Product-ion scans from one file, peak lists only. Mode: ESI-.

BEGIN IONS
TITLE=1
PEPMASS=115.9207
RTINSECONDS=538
99.9258 20
115.9207 100
END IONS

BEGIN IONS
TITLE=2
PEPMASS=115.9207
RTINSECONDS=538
99.9258 20
115.9207 100
END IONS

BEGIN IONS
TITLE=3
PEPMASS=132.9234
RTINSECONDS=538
115.9207 100
132.9233 9
END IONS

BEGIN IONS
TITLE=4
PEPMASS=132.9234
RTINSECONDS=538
115.9208 100
132.9234 10
END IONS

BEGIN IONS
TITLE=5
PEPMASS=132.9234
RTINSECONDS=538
115.9205 100
132.9230 9
END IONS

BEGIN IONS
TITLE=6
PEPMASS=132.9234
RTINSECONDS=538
115.9208 100
132.9234 10
END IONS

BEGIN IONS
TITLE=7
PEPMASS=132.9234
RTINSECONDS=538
115.9207 100
132.9234 9
END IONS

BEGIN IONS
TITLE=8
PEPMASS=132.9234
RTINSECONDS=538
115.9208 100
132.9235 10
END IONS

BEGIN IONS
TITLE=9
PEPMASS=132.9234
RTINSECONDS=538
115.9207 100
132.9234 10
END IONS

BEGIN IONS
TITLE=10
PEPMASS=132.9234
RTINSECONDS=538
115.9207 100
132.9234 10
END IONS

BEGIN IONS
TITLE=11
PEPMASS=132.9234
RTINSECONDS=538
115.9205 100
132.9231 10
END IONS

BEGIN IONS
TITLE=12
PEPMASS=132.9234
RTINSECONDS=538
115.9208 100
132.9235 10
END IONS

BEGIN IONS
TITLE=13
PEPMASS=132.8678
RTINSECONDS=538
115.9207 100
132.8679 28
END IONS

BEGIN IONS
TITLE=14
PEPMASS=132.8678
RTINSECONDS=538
115.9207 100
132.8680 21
END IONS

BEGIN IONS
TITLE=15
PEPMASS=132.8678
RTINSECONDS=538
115.9207 100
132.8679 32
END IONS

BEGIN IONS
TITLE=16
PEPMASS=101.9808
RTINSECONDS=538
99.9258 100
END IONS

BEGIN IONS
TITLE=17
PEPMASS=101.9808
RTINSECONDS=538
61.9879 100
99.9257 80
END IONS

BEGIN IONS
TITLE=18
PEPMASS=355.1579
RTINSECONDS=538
99.9258 17
115.9207 12
116.9286 31
311.1679 1
343.1582 1
355.1584 100
END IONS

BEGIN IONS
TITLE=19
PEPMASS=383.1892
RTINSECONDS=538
99.9259 16
115.9209 10
116.9287 26
325.1843 1
371.1898 1
383.1898 100
END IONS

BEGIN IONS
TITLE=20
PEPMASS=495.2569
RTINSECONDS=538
115.9206 9
116.9283 100
495.2571 20
END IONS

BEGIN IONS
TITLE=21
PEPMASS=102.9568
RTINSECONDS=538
101.9241 100
END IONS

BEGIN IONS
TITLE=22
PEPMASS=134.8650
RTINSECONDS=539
99.9257 32
134.8656 100
END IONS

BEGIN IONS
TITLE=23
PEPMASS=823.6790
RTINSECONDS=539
67.0544 3
69.0700 4
79.0542 1
81.0699 4
83.0855 2
93.0699 1
95.0856 3
97.1012 2
107.0856 1
109.1012 1
111.1169 1
121.1012 2
123.1168 1
135.1169 2
149.1326 1
547.4724 3
569.4542 8
823.6791 100
END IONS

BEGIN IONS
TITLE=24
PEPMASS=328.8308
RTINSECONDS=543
328.8308 100
END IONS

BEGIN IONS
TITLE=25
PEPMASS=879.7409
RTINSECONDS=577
67.0543 2
69.0699 3
79.0543 1
81.0699 2
83.0855 2
93.0699 1
95.0855 2
97.1012 1
107.0855 1
109.1012 1
121.1012 1
135.1169 1
575.5037 1
597.4847 3
625.5165 2
879.7416 100
END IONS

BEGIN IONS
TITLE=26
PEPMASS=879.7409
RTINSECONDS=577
67.0543 2
69.0700 3
79.0542 1
81.0699 2
83.0855 2
93.0699 1
95.0855 2
97.1012 1
107.0855 1
109.1012 1
121.1012 1
135.1168 1
575.5034 1
597.4853 4
603.5356 1
625.5164 2
879.7416 100
END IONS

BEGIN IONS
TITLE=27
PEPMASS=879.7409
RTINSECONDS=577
67.0543 2
69.0699 3
79.0542 1
81.0699 3
83.0855 2
93.0698 1
95.0855 3
97.1012 2
107.0855 1
109.1011 1
111.1168 1
121.1011 2
135.1168 1
575.5040 1
597.4847 4
603.5351 1
625.5162 3
879.7410 100
END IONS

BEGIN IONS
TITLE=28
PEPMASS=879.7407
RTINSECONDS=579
67.0543 2
69.0699 3
79.0542 1
81.0698 3
83.0854 2
93.0699 1
95.0855 2
97.1011 1
107.0855 1
109.1011 1
121.1011 1
135.1167 1
575.5031 1
597.4845 4
603.5352 1
625.5162 3
879.7409 100
END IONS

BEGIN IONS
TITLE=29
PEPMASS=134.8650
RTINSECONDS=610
99.9257 4
117.9185 3
134.8658 100
END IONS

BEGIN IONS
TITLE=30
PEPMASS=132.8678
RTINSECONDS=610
92.9279 3
99.9258 17
100.9336 10
102.9568 6
112.9857 39
113.9262 5
114.9341 2
115.9207 100
116.9209 11
116.9284 39
117.9190 3
117.9286 4
132.8678 4
END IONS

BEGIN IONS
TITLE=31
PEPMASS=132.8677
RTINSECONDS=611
115.9207 99
132.8678 100
END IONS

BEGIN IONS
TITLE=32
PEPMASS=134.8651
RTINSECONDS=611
134.8652 100
END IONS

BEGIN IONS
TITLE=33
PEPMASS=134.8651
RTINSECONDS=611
99.9257 4
117.9184 3
134.8658 100
END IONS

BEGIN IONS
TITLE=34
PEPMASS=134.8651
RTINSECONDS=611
99.9256 3
134.8656 100
END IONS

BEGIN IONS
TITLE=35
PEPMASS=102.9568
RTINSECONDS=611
102.9568 100
END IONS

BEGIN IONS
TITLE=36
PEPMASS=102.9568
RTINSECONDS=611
101.9241 100
END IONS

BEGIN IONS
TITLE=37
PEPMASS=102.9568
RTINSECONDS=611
101.9241 100
END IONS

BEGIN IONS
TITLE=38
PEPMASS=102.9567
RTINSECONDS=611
101.9239 100
END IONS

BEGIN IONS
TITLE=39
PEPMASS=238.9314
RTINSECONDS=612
102.9569 100
112.9856 9
END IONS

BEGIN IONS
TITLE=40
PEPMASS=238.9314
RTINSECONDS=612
102.9568 100
END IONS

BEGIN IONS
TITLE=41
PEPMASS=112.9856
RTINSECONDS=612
112.9856 100
END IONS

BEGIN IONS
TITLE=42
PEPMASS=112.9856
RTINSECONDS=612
68.9954 100
112.9856 5
END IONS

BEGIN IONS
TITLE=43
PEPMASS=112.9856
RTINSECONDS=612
68.9954 100
112.9856 6
END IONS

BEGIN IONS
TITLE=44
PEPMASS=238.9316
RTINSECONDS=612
238.9316 100
END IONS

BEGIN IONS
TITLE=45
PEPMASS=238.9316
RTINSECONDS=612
102.9569 100
112.9857 9
END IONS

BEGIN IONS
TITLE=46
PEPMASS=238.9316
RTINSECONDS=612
102.9569 100
112.9856 9
END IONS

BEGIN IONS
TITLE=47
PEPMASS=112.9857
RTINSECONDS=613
68.9955 100
112.9856 5
END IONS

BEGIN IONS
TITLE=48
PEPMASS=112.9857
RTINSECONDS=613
68.9955 100
112.9857 6
END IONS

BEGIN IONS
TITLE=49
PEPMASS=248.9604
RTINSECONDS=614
112.9857 100
180.9733 2
END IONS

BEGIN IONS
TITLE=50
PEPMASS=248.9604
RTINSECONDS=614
112.9857 100
180.9733 2
END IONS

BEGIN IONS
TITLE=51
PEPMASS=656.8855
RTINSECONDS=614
656.8857 100
END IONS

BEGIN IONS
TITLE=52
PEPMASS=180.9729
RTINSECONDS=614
180.9729 100
END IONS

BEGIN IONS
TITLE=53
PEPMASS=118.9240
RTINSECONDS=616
101.9240 7
118.9251 100
END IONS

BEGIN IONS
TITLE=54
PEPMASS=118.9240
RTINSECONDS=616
101.9240 8
118.9252 100
END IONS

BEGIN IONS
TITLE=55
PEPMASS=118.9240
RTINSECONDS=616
118.9243 100
END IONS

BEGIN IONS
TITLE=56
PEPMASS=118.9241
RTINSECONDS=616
101.9240 7
118.9252 100
END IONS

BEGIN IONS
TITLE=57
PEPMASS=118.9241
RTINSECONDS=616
101.9240 10
118.9254 100
END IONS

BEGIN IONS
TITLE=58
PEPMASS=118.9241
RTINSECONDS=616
101.9240 6
118.9249 100
END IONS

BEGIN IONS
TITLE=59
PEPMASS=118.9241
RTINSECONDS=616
101.9241 7
118.9252 100
END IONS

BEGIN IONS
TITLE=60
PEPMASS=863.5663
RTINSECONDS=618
863.5665 100
END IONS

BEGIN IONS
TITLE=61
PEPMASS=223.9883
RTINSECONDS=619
109.0225 6
110.0201 100
111.0201 63
112.0178 26
113.0166 4
138.9954 6
144.9821 3
163.9905 5
169.9773 3
172.9564 8
174.9533 2
182.9852 24
184.9854 8
186.9809 3
205.0171 10
207.0174 6
209.0129 2
213.9828 4
223.9883 4
END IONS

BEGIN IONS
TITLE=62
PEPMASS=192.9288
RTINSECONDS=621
90.9335 100
END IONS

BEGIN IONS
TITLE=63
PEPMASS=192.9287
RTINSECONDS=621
189.9313 12
190.9282 33
192.9285 100
END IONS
